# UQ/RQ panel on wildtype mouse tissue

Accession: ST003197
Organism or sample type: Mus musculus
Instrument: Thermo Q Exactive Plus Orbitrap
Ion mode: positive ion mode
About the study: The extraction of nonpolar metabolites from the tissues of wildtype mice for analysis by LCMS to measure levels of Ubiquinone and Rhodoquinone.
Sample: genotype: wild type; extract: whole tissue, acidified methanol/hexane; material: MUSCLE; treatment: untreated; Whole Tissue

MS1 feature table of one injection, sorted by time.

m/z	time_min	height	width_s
851.713	5.97	2.2e4	6
694.468	5.97	2.0e4	20
649.440	5.98	5.0e4	18
722.504	5.98	4.9e4	254
942.720	5.98	4.6e4	9
731.537	5.98	4.4e4	4
856.655	5.98	4.2e4	12
842.698	5.98	4.0e4	18
967.681	5.98	3.7e4	9
771.626	5.98	3.5e4	10
639.414	5.98	3.2e4	34
963.732	5.98	3.2e4	7
743.435	5.98	2.7e4	20
761.588	5.98	2.7e4	13
650.432	5.98	2.4e4	14
777.575	5.98	2.4e4	16
930.717	5.99	4.1e4	12
837.571	5.99	4.0e4	10
667.404	5.99	3.1e4	5
648.461	5.99	2.8e4	6
627.397	5.99	2.8e4	3
794.628	5.99	2.3e4	8
692.486	5.99	2.2e4	18
854.725	5.99	2.2e4	3
674.500	6.00	2.0e4	7
955.729	6.01	5.2e4	22
916.687	6.03	5.0e4	7
753.495	6.03	3.7e4	19
890.664	6.03	2.8e4	6
827.599	6.03	2.8e4	7
904.738	6.03	2.6e4	7
800.567	6.03	2.4e4	7
651.443	6.03	2.3e4	20
777.578	6.03	2.3e4	5
622.433	6.03	2.3e4	6
825.573	6.04	2.2e4	9
813.616	6.05	3.5e4	7
811.579	6.05	3.4e4	11
888.763	6.05	3.1e4	11
985.698	6.05	2.5e4	16
745.533	6.05	2.0e4	4
855.641	6.06	5.3e4	23
947.707	6.06	5.3e4	8
863.603	6.06	4.5e4	7
926.693	6.06	4.3e4	14
840.687	6.06	4.1e4	14
949.645	6.06	3.4e4	7
825.588	6.06	2.7e4	10
726.458	6.06	2.7e4	30
963.721	6.06	2.7e4	6
809.549	6.06	2.5e4	12
830.639	6.06	2.3e4	12
995.735	6.08	3.7e4	6
792.548	6.08	2.3e4	4
723.484	6.08	2.3e4	10
654.600	6.09	2.4e4	6
876.705	6.10	3.5e4	6
683.430	6.10	2.6e4	4
858.756	6.10	2.6e4	2
636.586	6.10	2.0e4	6
737.520	6.11	3.0e4	6
830.623	6.11	2.5e4	7
703.514	6.11	2.3e4	9
850.714	6.11	2.3e4	7
950.651	6.11	2.0e4	7
863.697	6.12	3.3e4	4
796.517	6.12	3.0e4	4
750.521	6.12	2.1e4	15
672.534	6.13	2.4e4	10
691.498	6.13	2.4e4	9
829.623	6.15	3.4e4	6
890.664	6.15	2.8e4	4
798.671	6.15	2.2e4	7
926.680	6.16	4.9e4	12
792.554	6.16	3.1e4	5
888.738	6.16	3.0e4	4
602.598	6.16	2.9e4	21
654.612	6.16	2.7e4	15
831.644	6.16	2.6e4	7
758.580	6.16	2.4e4	4
761.577	6.16	2.1e4	6
784.617	6.16	2.1e4	12
797.660	6.16	2.0e4	5
856.647	6.17	3.3e4	10
636.592	6.17	2.8e4	16
874.775	6.17	2.2e4	17
666.604	6.18	4.2e4	17
811.566	6.18	3.1e4	21
624.598	6.18	2.7e4	10
825.582	6.18	2.6e4	4
674.500	6.18	2.5e4	30
851.571	6.18	2.4e4	13
963.729	6.20	3.7e4	7
995.724	6.20	3.3e4	12
775.447	6.20	3.0e4	9
694.637	6.20	2.4e4	14
674.505	6.20	2.2e4	5
745.525	6.21	2.0e4	14
623.503	6.21	2.0e4	17
679.466	6.22	4.3e4	26
837.574	6.22	3.7e4	13
667.396	6.22	2.7e4	4
830.636	6.22	2.5e4	7
600.471	6.22	2.5e4	20
855.629	6.23	5.6e4	3
879.605	6.23	5.1e4	6
906.659	6.23	5.1e4	8
932.678	6.23	5.1e4	6
799.570	6.23	5.1e4	60
942.730	6.23	4.6e4	18
785.575	6.23	4.5e4	121
760.584	6.23	4.3e4	36
916.696	6.23	4.3e4	25
635.415	6.23	4.2e4	38
839.662	6.23	4.1e4	9
818.451	6.23	4.0e4	10
827.601	6.23	3.9e4	9
658.512	6.23	3.6e4	52
683.379	6.23	3.5e4	12
890.658	6.23	3.5e4	10
786.596	6.23	3.5e4	17
691.487	6.23	3.1e4	15
734.568	6.23	3.1e4	10
688.526	6.23	3.0e4	76
965.725	6.23	2.8e4	6
755.563	6.23	2.7e4	17
758.598	6.23	2.7e4	5
609.357	6.23	2.6e4	57
804.602	6.23	2.5e4	63
603.447	6.23	2.3e4	14
703.525	6.23	2.2e4	3
993.669	6.23	2.2e4	24
762.569	6.23	2.1e4	22
979.704	6.23	2.0e4	4
790.567	6.23	2.0e4	13
629.615	6.24	5.4e4	39
649.430	6.24	5.4e4	9
677.477	6.24	5.4e4	70
675.488	6.24	4.7e4	20
829.614	6.24	4.3e4	6
957.716	6.24	4.2e4	20
967.668	6.24	4.1e4	7
843.682	6.24	3.7e4	5
802.613	6.24	3.7e4	29
608.578	6.24	3.7e4	62
793.554	6.24	3.5e4	30
788.612	6.24	3.4e4	27
770.626	6.24	3.2e4	29
795.524	6.24	3.2e4	5
624.591	6.24	3.1e4	45
792.543	6.24	3.0e4	10
845.624	6.24	3.0e4	31
721.492	6.24	3.0e4	42
833.422	6.24	3.0e4	23
748.538	6.24	2.9e4	35
687.517	6.24	2.8e4	10
987.711	6.24	2.7e4	14
646.457	6.24	2.5e4	50
812.636	6.24	2.3e4	6
769.611	6.24	2.3e4	4
704.510	6.24	2.1e4	48
777.570	6.24	2.0e4	9
961.705	6.25	4.9e4	23
731.411	6.25	4.7e4	30
605.618	6.25	2.5e4	33
977.673	6.25	2.5e4	7
730.551	6.25	2.1e4	73
753.495	6.26	3.7e4	15
861.629	6.26	3.3e4	14
659.515	6.26	3.1e4	42
743.436	6.26	2.7e4	35
849.583	6.26	2.6e4	9
627.390	6.26	2.6e4	21
683.431	6.26	2.5e4	6
796.665	6.26	2.5e4	21
703.510	6.26	2.4e4	11
639.420	6.26	2.3e4	8
676.441	6.27	4.1e4	8
803.609	6.27	3.5e4	65
672.516	6.27	2.5e4	30
711.436	6.27	2.2e4	13
771.603	6.27	2.2e4	6
677.463	6.28	5.4e4	8
650.431	6.28	4.6e4	16
707.477	6.28	4.0e4	14
629.489	6.28	3.9e4	4
623.379	6.28	3.4e4	6
737.494	6.28	3.3e4	9
950.683	6.28	3.0e4	7
977.691	6.28	2.8e4	7
817.589	6.28	2.7e4	14
775.428	6.28	2.7e4	9
798.670	6.28	2.5e4	15
750.522	6.28	2.3e4	30
656.502	6.28	2.2e4	48
988.711	6.28	2.1e4	9
880.748	6.29	3.1e4	10
809.541	6.29	2.0e4	7
602.519	6.30	5.2e4	7
938.240	6.30	2.5e4	7
855.743	6.31	4.0e4	10
600.492	6.31	2.8e4	4
651.438	6.31	2.7e4	20
823.572	6.31	2.0e4	4
875.805	6.32	3.8e4	5
753.487	6.32	2.2e4	6
967.651	6.33	2.8e4	11
702.404	6.33	2.7e4	7
925.235	6.33	2.5e4	12
758.471	6.33	2.4e4	5
843.697	6.34	5.4e4	4
631.473	6.34	2.9e4	20
950.669	6.34	2.6e4	5
761.583	6.34	2.5e4	14
733.552	6.34	2.4e4	30
622.417	6.34	2.3e4	7
660.497	6.38	2.2e4	28
767.515	6.38	2.1e4	7
799.682	6.39	3.1e4	5
928.704	6.40	3.5e4	7
627.398	6.40	2.1e4	6
600.470	6.41	2.5e4	27
751.513	6.41	2.0e4	5
900.787	6.42	3.1e4	14
816.669	6.42	3.1e4	14
810.557	6.42	2.4e4	12
648.461	6.43	2.6e4	5
954.733	6.43	2.1e4	5
815.644	6.44	3.7e4	5
814.631	6.44	3.1e4	3
890.651	6.44	2.3e4	5
906.646	6.45	4.3e4	12
786.585	6.45	2.8e4	6
727.468	6.45	2.6e4	28
605.613	6.45	2.6e4	20
856.638	6.45	2.5e4	4
958.727	6.45	2.2e4	18
746.547	6.45	2.1e4	38
862.622	6.45	2.1e4	9
827.582	6.45	2.1e4	9
636.594	6.46	2.2e4	6
950.815	6.47	3.3e4	9
942.731	6.47	3.2e4	12
855.635	6.48	4.8e4	4
616.591	6.48	3.5e4	7
675.501	6.48	3.5e4	6
623.372	6.48	2.4e4	8
833.587	6.48	2.1e4	15
814.654	6.49	3.0e4	5
670.620	6.49	2.4e4	38
861.637	6.49	2.1e4	3
631.469	6.49	2.0e4	3
925.796	6.50	5.1e4	5
963.730	6.50	2.9e4	7
810.544	6.50	2.6e4	27
681.497	6.50	2.4e4	24
682.646	6.50	2.4e4	6
916.695	6.51	3.6e4	16
948.737	6.51	3.2e4	4
925.683	6.52	5.3e4	4
813.612	6.52	3.7e4	9
902.691	6.53	3.1e4	12
838.600	6.53	2.3e4	11
968.677	6.53	2.1e4	12
901.675	6.54	3.5e4	19
661.444	6.54	3.4e4	12
965.702	6.54	3.0e4	18
654.611	6.54	2.8e4	22
761.584	6.54	2.4e4	12
949.685	6.55	5.6e4	24
887.677	6.55	5.4e4	5
925.662	6.55	5.4e4	3
799.573	6.55	4.3e4	18
635.420	6.55	3.0e4	12
802.611	6.55	2.8e4	9
748.529	6.55	2.6e4	10
636.588	6.55	2.6e4	12
900.667	6.55	2.6e4	7
691.487	6.55	2.5e4	5
810.552	6.55	2.4e4	10
962.724	6.55	2.4e4	12
755.569	6.55	2.3e4	7
777.573	6.55	2.2e4	7
627.395	6.55	2.2e4	33
775.448	6.55	2.0e4	22
667.400	6.55	2.0e4	9
649.447	6.56	4.5e4	10
687.381	6.56	4.2e4	27
788.605	6.56	3.6e4	17
890.655	6.56	3.2e4	7
950.657	6.56	3.1e4	14
623.379	6.56	3.0e4	26
688.529	6.56	2.9e4	15
786.594	6.56	2.7e4	19
667.411	6.56	2.0e4	20
827.598	6.57	3.0e4	11
954.718	6.57	2.8e4	13
796.539	6.57	2.5e4	21
853.601	6.57	2.4e4	4
960.722	6.57	2.3e4	33
662.445	6.57	2.3e4	25
967.669	6.58	3.6e4	13
851.575	6.58	2.0e4	8
861.778	6.59	3.2e4	7
691.498	6.59	2.4e4	6
860.787	6.60	4.8e4	4
797.639	6.61	2.1e4	4
839.693	6.62	5.6e4	8
702.413	6.62	4.7e4	19
840.714	6.62	4.1e4	4
942.719	6.62	3.2e4	9
952.682	6.62	3.2e4	7
834.766	6.62	3.0e4	6
843.689	6.62	2.8e4	10
798.681	6.62	2.5e4	18
825.569	6.62	2.3e4	14
666.453	6.62	2.3e4	9
602.608	6.62	2.3e4	20
646.758	6.62	2.2e4	23
835.755	6.62	2.0e4	6
795.542	6.62	2.0e4	15
774.434	6.63	5.4e4	4
671.469	6.63	3.9e4	60
916.684	6.63	3.9e4	11
675.491	6.63	3.8e4	20
645.453	6.63	3.8e4	32
814.643	6.63	3.6e4	19
648.475	6.63	3.2e4	36
629.485	6.63	2.9e4	27
637.392	6.63	2.2e4	28
751.501	6.63	2.1e4	15
837.593	6.65	4.0e4	9
664.626	6.65	3.7e4	22
853.588	6.65	2.3e4	6
890.656	6.66	2.8e4	9
682.644	6.67	2.8e4	8
902.667	6.67	2.4e4	3
950.824	6.67	2.2e4	11
931.694	6.68	5.5e4	4
687.400	6.68	3.9e4	9
667.645	6.68	3.7e4	30
957.730	6.68	2.4e4	4
821.594	6.68	2.0e4	7
856.653	6.69	3.1e4	7
733.549	6.69	2.7e4	14
753.492	6.69	2.4e4	22
646.611	6.69	2.2e4	5
667.400	6.69	2.2e4	4
774.447	6.70	5.6e4	12
973.750	6.70	4.6e4	17
928.704	6.70	4.2e4	7
813.611	6.70	4.1e4	28
747.525	6.70	4.0e4	18
793.557	6.70	3.3e4	15
818.475	6.70	3.2e4	65
671.463	6.70	3.2e4	12
833.438	6.70	3.1e4	23
954.732	6.70	3.1e4	17
758.449	6.70	2.5e4	17
833.587	6.70	2.4e4	7
771.603	6.70	2.3e4	23
633.432	6.70	2.0e4	25
646.457	6.70	2.0e4	15
963.719	6.71	4.7e4	31
811.570	6.71	3.9e4	3
861.630	6.71	3.7e4	8
827.603	6.71	3.6e4	14
942.732	6.71	2.9e4	8
845.637	6.71	2.7e4	9
990.734	6.71	2.6e4	15
659.531	6.71	2.5e4	7
989.724	6.71	2.5e4	9
646.623	6.71	2.5e4	27
631.472	6.71	2.5e4	10
748.542	6.71	2.4e4	6
849.601	6.71	2.2e4	10
777.579	6.71	2.2e4	25
796.646	6.71	2.2e4	27
689.487	6.71	2.1e4	7
691.496	6.72	2.3e4	6
926.801	6.74	3.3e4	6
931.766	6.75	5.0e4	4
830.620	6.76	2.0e4	17
810.546	6.77	2.5e4	13
748.533	6.77	2.4e4	7
649.444	6.78	5.1e4	43
928.685	6.78	3.0e4	4
676.441	6.78	2.5e4	16
903.811	6.78	2.4e4	6
829.617	6.78	2.3e4	6
959.711	6.78	2.2e4	5
862.618	6.78	2.0e4	24
633.440	6.78	2.0e4	10
635.434	6.79	2.9e4	3
839.677	6.79	2.9e4	6
877.788	6.81	2.2e4	9
672.534	6.83	2.4e4	10
661.448	6.83	2.3e4	11
642.504	6.83	2.0e4	17
731.410	6.84	3.5e4	73
